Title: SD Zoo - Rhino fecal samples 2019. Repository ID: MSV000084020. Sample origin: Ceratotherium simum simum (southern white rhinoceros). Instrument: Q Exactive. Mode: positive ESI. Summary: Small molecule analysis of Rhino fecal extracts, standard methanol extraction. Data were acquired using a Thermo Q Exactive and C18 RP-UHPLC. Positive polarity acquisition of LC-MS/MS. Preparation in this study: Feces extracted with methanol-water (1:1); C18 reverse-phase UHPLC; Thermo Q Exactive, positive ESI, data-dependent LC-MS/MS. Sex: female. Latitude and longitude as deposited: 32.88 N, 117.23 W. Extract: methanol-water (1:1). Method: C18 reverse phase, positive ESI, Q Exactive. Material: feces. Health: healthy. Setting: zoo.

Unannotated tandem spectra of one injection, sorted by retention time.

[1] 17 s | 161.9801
84.0446 (rel. 2.3) 118.0863 (rel. 2.3) 133.0347 (rel. 2.3) 138.9639 (rel. 8.2) 156.9748 (rel. 100.0) 157.9755 (rel. 6.2) 161.9799 (rel. 2.6)

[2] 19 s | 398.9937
55.0540 (rel. 2.0) 158.9219 (rel. 4.0) 180.9041 (rel. 14.0) 180.9748 (rel. 20.6) 187.0134 (rel. 2.3) 198.9853 (rel. 100.0) 199.9863 (rel. 6.4) 216.9963 (rel. 8.5) 240.9958 (rel. 51.6) 241.9978 (rel. 4.3) 259.0061 (rel. 14.6) 301.0177 (rel. 16.9) 371.8024 (rel. 2.5)

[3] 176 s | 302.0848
96.1330 (rel. 6.4) 123.0439 (rel. 11.3) 134.8770 (rel. 7.5) 140.0749 (rel. 5.9) 210.0217 (rel. 11.6) 211.0296 (rel. 10.9) 221.0609 (rel. 6.2) 274.7506 (rel. 6.3) 302.0847 (rel. 100.0)

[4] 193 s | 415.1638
171.0335 (rel. 2.5) 209.0486 (rel. 2.6) 227.0591 (rel. 30.2) 245.0698 (rel. 100.0) 246.0734 (rel. 4.6) 263.0804 (rel. 41.3) 264.0842 (rel. 2.9) 415.1641 (rel. 25.3)

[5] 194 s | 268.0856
52.0690 (rel. 2.6) 107.0490 (rel. 12.3) 145.0648 (rel. 3.0) 145.1213 (rel. 3.0) 171.0326 (rel. 7.3) 189.0432 (rel. 3.9) 209.0472 (rel. 6.7) 221.0962 (rel. 3.7) 227.0592 (rel. 56.8) 245.0452 (rel. 5.8) 245.0697 (rel. 100.0) 245.0948 (rel. 6.3) 246.0735 (rel. 6.0) 249.0916 (rel. 4.6) 263.0802 (rel. 37.6)

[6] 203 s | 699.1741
53.0076 (rel. 2.8) 84.1020 (rel. 2.9) 159.2079 (rel. 3.4) 249.0442 (rel. 8.1) 325.0758 (rel. 37.9) 326.0774 (rel. 4.7) 343.0851 (rel. 35.6) 369.0650 (rel. 100.0) 370.0691 (rel. 10.0) 387.0752 (rel. 87.3)

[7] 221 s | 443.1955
119.1423 (rel. 4.1) 241.0755 (rel. 26.6) 259.0856 (rel. 100.0) 277.0957 (rel. 46.1) 288.9624 (rel. 4.8) 299.9359 (rel. 4.9) 443.1948 (rel. 27.6)

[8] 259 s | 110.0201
67.0546 (rel. 3.0) 72.9373 (rel. 4.1) 77.9990 (rel. 14.5) 81.0700 (rel. 3.4) 87.0041 (rel. 100.0) 88.0044 (rel. 2.6) 90.9477 (rel. 2.2) 96.0094 (rel. 10.0) 105.0032 (rel. 3.4)

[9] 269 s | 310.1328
58.9517 (rel. 3.4) 59.9913 (rel. 3.4) 95.8597 (rel. 4.2) 96.0696 (rel. 3.5) 98.0217 (rel. 3.2) 104.1111 (rel. 3.8) 127.8794 (rel. 3.6) 175.1507 (rel. 4.2) 206.8168 (rel. 4.3) 213.0799 (rel. 8.6) 239.0962 (rel. 6.8) 251.0949 (rel. 13.0) 269.1063 (rel. 49.5) 287.1169 (rel. 100.0) 288.1169 (rel. 5.7) 305.1277 (rel. 66.8)

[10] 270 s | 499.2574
148.9108 (rel. 2.1) 158.0488 (rel. 2.0) 163.8620 (rel. 2.1) 213.0790 (rel. 4.3) 251.0962 (rel. 5.3) 269.1066 (rel. 28.9) 287.1168 (rel. 100.0) 288.1205 (rel. 6.8) 305.1272 (rel. 71.1) 306.1317 (rel. 3.1) 499.2571 (rel. 16.0)

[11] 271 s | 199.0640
56.9653 (rel. 25.3) 74.0968 (rel. 7.1) 128.9500 (rel. 7.8) 136.9763 (rel. 6.1) 175.0279 (rel. 11.4) 199.0639 (rel. 100.0)

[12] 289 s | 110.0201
67.0545 (rel. 4.6) 68.9430 (rel. 2.4) 72.9374 (rel. 3.9) 77.9991 (rel. 14.9) 79.0544 (rel. 2.0) 81.0700 (rel. 2.3) 87.0042 (rel. 100.0) 88.0044 (rel. 4.0) 90.9479 (rel. 2.6) 96.0093 (rel. 9.9) 105.0032 (rel. 3.2)

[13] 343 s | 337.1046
64.9780 (rel. 14.6) 337.1044 (rel. 100.0)

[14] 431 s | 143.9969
56.9653 (rel. 8.7) 62.9295 (rel. 6.5) 70.0129 (rel. 23.0) 79.0181 (rel. 100.0) 84.9599 (rel. 38.4) 88.0233 (rel. 41.8) 97.0289 (rel. 2.5) 101.9499 (rel. 2.0) 102.9705 (rel. 4.6) 103.9558 (rel. 2.2) 120.9652 (rel. 3.5) 121.9663 (rel. 23.7) 122.0193 (rel. 17.8)

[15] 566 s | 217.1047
55.5203 (rel. 5.3) 73.6614 (rel. 6.2) 80.9483 (rel. 10.0) 83.5105 (rel. 5.4) 96.4173 (rel. 7.8) 110.5770 (rel. 5.8) 126.3206 (rel. 6.2) 128.5029 (rel. 7.9) 143.4895 (rel. 7.0) 166.6787 (rel. 6.4) 167.1066 (rel. 7.3) 172.4274 (rel. 5.8) 217.1047 (rel. 100.0)

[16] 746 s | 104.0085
60.9869 (rel. 10.7) 78.9973 (rel. 23.7) 84.9598 (rel. 2.5) 97.0077 (rel. 100.0) 99.0033 (rel. 7.7)
